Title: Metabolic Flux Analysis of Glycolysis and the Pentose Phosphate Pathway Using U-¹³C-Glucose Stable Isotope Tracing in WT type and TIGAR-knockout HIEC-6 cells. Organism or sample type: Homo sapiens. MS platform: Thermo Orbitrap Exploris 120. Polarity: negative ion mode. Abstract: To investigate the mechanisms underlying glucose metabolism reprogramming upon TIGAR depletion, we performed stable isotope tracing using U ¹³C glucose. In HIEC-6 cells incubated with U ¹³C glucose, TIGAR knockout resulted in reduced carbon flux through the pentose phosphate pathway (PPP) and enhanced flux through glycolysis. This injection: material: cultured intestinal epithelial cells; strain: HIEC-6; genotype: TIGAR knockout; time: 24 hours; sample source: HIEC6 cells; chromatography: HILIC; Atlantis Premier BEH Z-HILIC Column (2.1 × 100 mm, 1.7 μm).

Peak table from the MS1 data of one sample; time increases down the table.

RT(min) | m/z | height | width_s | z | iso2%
4.77 | 757.3111 | 8.1e5 | 2 | 1 | -
4.77 | 128.0353 | 8.1e5 | 4 | - | -
4.77 | 199.0855 | 7.0e5 | 2 | - | -
4.77 | 88.0404 | 5.1e5 | 4 | - | -
4.77 | 785.3125 | 5.1e5 | 2 | - | -
4.77 | 763.3309 | 4.9e5 | 2 | - | -
4.77 | 466.1750 | 4.4e5 | 4 | - | -
4.77 | 728.2127 | 4.4e5 | 2 | - | -
4.77 | 216.3136 | 4.2e5 | 2 | - | -
4.77 | 113.0721 | 3.6e5 | 2 | - | -
4.77 | 606.7139 | 3.0e5 | 3 | - | -
4.77 | 968.2995 | 2.5e5 | 3 | 1 | -
4.77 | 434.0716 | 2.4e5 | 3 | - | -
4.77 | 79.0063 | 2.4e5 | 2 | - | -
4.77 | 477.1691 | 2.1e5 | 3 | - | -
4.77 | 145.0619 | 1.8e6 | 3 | - | -
4.77 | 254.0238 | 9.1e5 | 3 | - | -
4.77 | 333.0377 | 8.2e5 | 4 | - | -
4.77 | 471.1611 | 5.9e5 | 3 | - | -
4.77 | 160.9355 | 4.9e5 | 13 | - | -
4.77 | 379.1489 | 4.5e5 | 2 | - | -
4.77 | 862.3478 | 4.2e5 | 3 | - | -
4.77 | 891.2643 | 3.2e5 | 2 | - | -
4.77 | 538.1936 | 2.3e5 | 4 | - | -
4.77 | 109.0407 | 2.2e5 | 3 | - | -
4.77 | 83.0614 | 2.0e5 | 3 | - | -
4.78 | 653.1722 | 1.4e6 | 3 | - | -
4.78 | 933.3633 | 6.6e5 | 3 | 1 | -
4.78 | 242.1147 | 5.9e5 | 6 | - | -
4.78 | 729.2116 | 5.1e5 | 3 | - | -
4.78 | 315.0331 | 4.9e5 | 2 | - | -
4.78 | 238.9765 | 4.4e5 | 3 | - | -
4.78 | 655.1708 | 3.3e5 | 2 | - | -
4.78 | 512.1045 | 2.7e5 | 4 | - | -
4.78 | 265.1479 | 2.5e5 | 3 | - | -
4.78 | 214.0836 | 2.3e5 | 3 | - | -
4.78 | 191.9838 | 6.9e5 | 6 | - | -
4.78 | 85.0043 | 3.4e5 | 6 | - | -
4.78 | 236.0133 | 3.4e5 | 3 | - | -
4.78 | 171.0775 | 2.4e5 | 4 | - | -
4.78 | 253.1446 | 2.2e5 | 2 | - | -
4.79 | 457.1926 | 4.5e5 | 4 | - | -
4.79 | 380.1050 | 3.8e5 | 4 | - | -
4.79 | 776.2785 | 3.5e5 | 4 | - | -
4.79 | 511.1068 | 3.3e5 | 4 | - | -
4.79 | 356.0167 | 2.6e5 | 2 | - | -
4.79 | 537.1901 | 9.0e5 | 4 | - | -
4.80 | 570.2554 | 1.2e6 | 2 | - | -
4.80 | 558.2151 | 4.0e5 | 2 | - | -
4.80 | 274.0575 | 3.8e5 | 2 | - | -
4.80 | 320.0840 | 3.8e5 | 3 | - | -
4.80 | 203.0230 | 2.3e5 | 8 | - | -
4.80 | 301.0766 | 1.6e6 | 2 | - | -
4.80 | 402.0871 | 2.8e5 | 2 | - | -
4.80 | 497.0436 | 2.4e5 | 2 | - | -
4.80 | 462.1083 | 2.3e5 | 2 | - | -
4.80 | 332.0399 | 1.7e6 | 7 | 1 | 36
4.80 | 389.1259 | 2.9e5 | 2 | - | -
4.80 | 572.2712 | 2.8e5 | 2 | - | -
4.80 | 484.0894 | 2.2e5 | 3 | - | -
4.82 | 118.9269 | 3.7e5 | 4 | - | -
4.83 | 99.9257 | 3.6e5 | 21 | - | -
4.83 | 177.9031 | 2.5e5 | 4 | - | -
4.83 | 286.1045 | 2.2e5 | 3 | - | -
4.83 | 117.9287 | 1.5e6 | 4 | - | -
4.84 | 209.0602 | 5.1e5 | 2 | 1 | -
4.84 | 253.0864 | 9.2e5 | 3 | 1 | 7
4.84 | 191.9838 | 6.8e5 | 2 | - | -
4.84 | 99.9259 | 3.5e5 | 2 | - | -
4.84 | 203.0230 | 2.0e5 | 2 | - | -
4.85 | 236.9713 | 1.3e6 | 10 | - | -
4.85 | 114.9341 | 6.4e5 | 2 | - | -
4.85 | 335.0895 | 4.8e5 | 2 | 1 | -
4.85 | 317.9768 | 3.0e5 | 15 | - | -
4.85 | 387.0261 | 2.8e5 | 14 | - | -
4.86 | 192.9114 | 8.2e5 | 11 | - | -
4.86 | 223.0200 | 3.8e5 | 14 | - | -
4.87 | 130.0874 | 2.8e5 | 4 | - | -
4.87 | 92.0345 | 2.3e5 | 20 | - | -
4.87 | 203.0230 | 1.9e5 | 2 | - | -
4.88 | 305.0231 | 4.4e5 | 14 | - | -
4.88 | 399.9796 | 2.7e5 | 14 | - | -
4.89 | 117.9287 | 1.3e6 | 2 | - | -
4.89 | 217.0030 | 4.8e5 | 33 | - | -
4.89 | 136.8917 | 9.0e5 | 3 | - | -
4.89 | 398.9819 | 2.2e5 | 14 | - | -
4.91 | 114.9341 | 6.2e5 | 4 | - | -
4.91 | 481.9828 | 4.8e5 | 14 | - | -
4.91 | 142.0203 | 2.2e5 | 11 | - | -
4.91 | 469.0291 | 2.1e5 | 11 | - | -
4.91 | 168.9893 | 2.6e5 | 2 | - | -
4.92 | 193.0651 | 2.4e5 | 1 | - | -
4.92 | 191.9839 | 6.7e5 | 5 | - | -
4.92 | 218.9583 | 2.5e5 | 32 | - | -
4.93 | 480.9851 | 3.2e5 | 13 | - | -
4.93 | 203.0230 | 2.4e5 | 3 | - | -
4.94 | 117.9287 | 1.4e6 | 2 | - | -
4.94 | 158.9391 | 1.3e6 | 5 | - | -
4.94 | 114.9341 | 6.6e5 | 5 | - | -
4.94 | 190.9860 | 2.9e5 | 34 | - | -
4.94 | 193.0652 | 5.0e5 | 2 | 1 | 6
4.94 | 168.9893 | 2.5e5 | 2 | - | -
4.95 | 98.9491 | 6.0e5 | 1 | - | -
4.96 | 82.9541 | 5.4e5 | 1 | - | -
4.96 | 292.0804 | 4.0e5 | 3 | - | -
4.96 | 286.0602 | 3.2e5 | 3 | 1 | -
4.96 | 135.8948 | 3.5e5 | 11 | - | -
4.97 | 191.9839 | 6.9e5 | 4 | - | -
4.98 | 216.8538 | 8.7e5 | 11 | - | -
4.98 | 211.9292 | 2.0e5 | 13 | - | -
5.00 | 316.9789 | 1.9e5 | 14 | - | -
5.01 | 135.8948 | 3.7e5 | 1 | - | -
5.01 | 130.0873 | 2.2e5 | 1 | - | -
5.02 | 114.9341 | 5.8e5 | 2 | - | -
5.02 | 117.9287 | 1.4e6 | 2 | 1 | -
5.02 | 136.8917 | 1.2e6 | 2 | - | -
5.03 | 177.9031 | 2.5e5 | 10 | - | -
5.03 | 192.9114 | 8.7e5 | 2 | - | -
5.03 | 176.8953 | 8.7e5 | 14 | - | -
5.03 | 135.8948 | 4.2e5 | 1 | - | -
5.03 | 118.9269 | 3.7e5 | 6 | - | -
5.03 | 132.9002 | 2.0e5 | 7 | - | -
5.03 | 196.9027 | 3.8e5 | 30 | - | -
5.04 | 158.9391 | 1.6e6 | 5 | - | -
5.04 | 140.0118 | 1.0e6 | 1 | - | -
5.04 | 415.1947 | 3.4e5 | 2 | 1 | -
5.04 | 130.0874 | 2.5e5 | 4 | - | -
5.04 | 316.0243 | 2.1e5 | 3 | - | -
5.04 | 266.9090 | 1.9e5 | 3 | - | -
5.05 | 454.0965 | 5.9e5 | 2 | 1 | -
5.05 | 216.0989 | 5.7e5 | 3 | 1 | -
5.05 | 78.9590 | 5.4e5 | 2 | - | -
5.05 | 311.9794 | 3.0e5 | 2 | - | -
5.05 | 556.1647 | 2.3e5 | 2 | - | -
5.05 | 571.2152 | 2.2e5 | 2 | - | -
5.05 | 156.0059 | 2.1e5 | 2 | - | -
5.05 | 451.0864 | 1.3e6 | 2 | 1 | 4
5.05 | 316.9839 | 1.2e6 | 2 | 1 | 3
5.05 | 568.2051 | 8.5e5 | 2 | 1 | -
5.05 | 299.0262 | 5.2e5 | 2 | - | -
5.05 | 277.9527 | 3.2e5 | 2 | - | -
5.05 | 521.9986 | 2.5e5 | 2 | - | -
5.05 | 284.9196 | 2.2e5 | 3 | - | -
5.05 | 533.0894 | 1.9e5 | 2 | - | -
5.06 | 296.0517 | 7.7e5 | 3 | - | -
5.06 | 152.9958 | 7.7e5 | 2 | - | -
5.06 | 201.0710 | 6.0e5 | 3 | 1 | 7
5.06 | 330.9873 | 4.0e5 | 2 | 1 | -
5.06 | 352.9691 | 1.9e5 | 3 | - | -
5.06 | 329.9895 | 1.9e5 | 3 | - | -
5.06 | 176.8953 | 7.9e5 | 1 | - | -
5.07 | 136.8917 | 1.3e6 | 3 | - | -
5.07 | 236.9528 | 9.3e5 | 17 | - | -
5.08 | 117.9287 | 1.6e6 | 4 | - | -
5.08 | 192.9114 | 1.0e6 | 3 | - | -
5.08 | 176.8953 | 9.1e5 | 7 | - | -
5.08 | 177.9031 | 3.3e5 | 5 | - | -
5.08 | 135.8948 | 4.8e5 | 4 | - | -
5.08 | 304.9791 | 4.7e5 | 30 | - | -
5.10 | 191.9839 | 6.7e5 | 3 | - | -
5.10 | 480.9851 | 2.5e5 | 8 | - | -
5.11 | 203.0231 | 2.5e5 | 11 | - | -
5.13 | 117.9287 | 1.3e6 | 2 | - | -
5.13 | 114.9341 | 5.8e5 | 2 | - | -
5.13 | 118.9269 | 3.5e5 | 7 | - | -
5.13 | 130.0874 | 2.2e5 | 6 | - | -
5.13 | 136.8917 | 1.2e6 | 2 | - | -
5.13 | 191.9839 | 7.2e5 | 3 | - | -
5.13 | 481.9828 | 3.5e5 | 12 | - | -
5.13 | 399.9796 | 2.4e5 | 13 | - | -
5.14 | 158.9391 | 1.1e6 | 2 | - | -
5.14 | 201.0255 | 1.8e6 | 25 | 1 | -
5.14 | 236.9713 | 1.4e6 | 23 | - | -
5.15 | 211.9292 | 2.6e5 | 12 | - | -
5.15 | 117.9287 | 1.3e6 | 2 | - | -
5.16 | 238.9688 | 2.2e5 | 31 | - | -
5.17 | 191.9839 | 7.2e5 | 10 | - | -
5.17 | 192.9114 | 7.3e5 | 2 | - | -
5.18 | 270.0031 | 2.4e5 | 31 | - | -
5.18 | 114.9341 | 6.2e5 | 2 | - | -
5.18 | 135.8948 | 4.9e5 | 5 | - | -
5.18 | 116.9725 | 3.5e5 | 3 | - | -
5.18 | 216.9813 | 1.9e5 | 3 | 1 | -
5.19 | 136.8917 | 1.3e6 | 2 | - | -
5.19 | 99.9257 | 2.9e5 | 2 | - | -
5.19 | 132.9002 | 2.4e5 | 9 | - | -
5.19 | 158.9391 | 1.4e6 | 1 | - | -
5.19 | 192.9115 | 7.7e5 | 1 | - | -
5.19 | 351.0725 | 2.2e5 | 3 | - | -
5.20 | 117.9287 | 1.3e6 | 2 | - | -
5.21 | 203.0231 | 2.9e5 | 6 | - | -
5.21 | 350.0404 | 2.0e5 | 3 | 1 | -
5.21 | 92.0345 | 1.9e5 | 4 | - | -
5.21 | 158.9391 | 1.6e6 | 2 | - | -
5.21 | 114.9341 | 6.3e5 | 5 | - | -
5.21 | 135.8948 | 4.7e5 | 2 | - | -
5.21 | 238.9128 | 2.7e5 | 6 | - | -
5.21 | 316.8901 | 2.3e5 | 7 | 1 | -
5.21 | 311.0934 | 1.9e5 | 3 | - | -
5.22 | 308.0833 | 1.2e6 | 3 | 1 | 5
